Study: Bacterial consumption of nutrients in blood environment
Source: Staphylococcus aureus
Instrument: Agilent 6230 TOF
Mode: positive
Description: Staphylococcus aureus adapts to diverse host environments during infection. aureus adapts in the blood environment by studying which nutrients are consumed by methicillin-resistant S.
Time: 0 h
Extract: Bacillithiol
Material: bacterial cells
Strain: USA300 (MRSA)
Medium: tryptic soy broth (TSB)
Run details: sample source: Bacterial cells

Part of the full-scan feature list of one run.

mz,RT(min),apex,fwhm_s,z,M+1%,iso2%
216.221,13.48,6.2e4,11,-,-,-
202.194,13.53,1.2e5,13,-,-,-
269.116,13.53,3.7e4,12,-,-,-
242.237,13.55,2.0e5,12,-,-,-
121.621,13.55,6.7e4,12,-,-,-
244.253,13.56,4.5e4,12,-,-,-
451.306,13.58,7.7e4,13,1,28,-
226.158,13.58,4.3e4,13,2,30,-
243.182,13.60,4.0e4,13,-,-,-
259.264,13.66,8.0e4,14,1,18,-
285.280,13.73,1.1e5,13,1,20,-
143.130,13.73,8.3e4,5,-,-,-
106.087,13.83,9.7e4,18,-,-,-
198.212,13.91,4.5e4,13,-,-,-
61.007,14.05,4.9e4,41,-,-,-
295.155,14.13,3.8e4,124,-,-,-
250.183,14.56,4.0e4,122,-,-,-
269.110,15.36,5.9e4,165,-,-,-
127.033,15.71,5.0e4,23,-,-,-
61.007,15.78,5.6e4,19,-,-,-
197.110,16.16,8.7e4,188,-,-,-
127.043,16.16,4.0e4,25,-,-,-
146.109,16.28,9.2e4,8,-,-,-
106.086,16.36,9.2e4,11,-,-,-
127.033,16.39,4.3e4,12,-,-,-
127.043,16.68,4.1e4,12,-,-,-
146.110,16.99,9.8e4,24,-,-,-
195.063,17.16,5.7e4,208,-,-,-
195.097,17.68,4.5e4,155,-,-,-
127.042,17.81,4.2e4,23,-,-,-
127.033,18.01,4.4e4,8,-,-,-
127.042,18.09,4.1e4,18,-,-,-
269.118,18.16,5.1e4,15,-,-,-
127.033,18.38,4.4e4,16,-,-,-
127.042,18.61,4.3e4,30,-,-,-
146.110,18.69,1.0e5,9,-,-,-
295.158,18.94,4.2e4,18,-,-,-
146.110,19.08,9.8e4,10,-,-,-
127.042,19.24,4.3e4,13,-,-,-
127.042,19.38,4.1e4,5,-,-,-
295.155,19.39,4.7e4,226,-,-,-
241.095,19.56,3.7e4,75,-,-,-
106.087,19.76,9.4e4,11,-,-,-
269.120,19.79,4.8e4,12,-,-,-
269.112,19.86,7.3e4,380,-,-,-
195.098,20.09,4.4e4,14,-,-,-
127.034,20.28,4.4e4,13,-,-,-
241.099,20.29,3.7e4,12,-,-,-
195.063,20.31,5.4e4,102,-,-,-
146.110,20.42,9.8e4,7,-,-,-
127.034,20.69,4.6e4,53,-,-,-
146.110,20.79,9.8e4,22,-,-,-
61.007,20.84,5.3e4,8,-,-,-
241.098,21.01,3.9e4,49,-,-,-
106.087,21.34,9.1e4,13,-,-,-
127.042,21.49,4.4e4,12,-,-,-
241.099,21.49,3.8e4,27,-,-,-
146.110,21.86,9.9e4,5,-,-,-
106.086,21.92,9.3e4,15,-,-,-
127.034,21.96,4.8e4,34,-,-,-
146.110,22.07,1.0e5,10,-,-,-
241.099,22.07,3.7e4,25,-,-,-
269.119,22.14,5.9e4,15,-,-,-
106.087,22.46,9.3e4,20,-,-,-
269.119,22.47,5.1e4,12,-,-,-
295.158,22.47,4.1e4,15,-,-,-
127.042,22.57,4.2e4,5,-,-,-
106.089,22.64,9.0e4,5,-,-,-
127.033,22.74,4.5e4,17,-,-,-
146.110,22.79,1.0e5,41,-,-,-
127.033,23.11,4.6e4,27,-,-,-
195.083,23.12,4.4e4,9,-,-,-
295.159,23.16,4.1e4,12,-,-,-
269.120,23.42,4.9e4,18,-,-,-
146.110,23.47,1.0e5,29,-,-,-
106.089,23.56,9.1e4,5,-,-,-
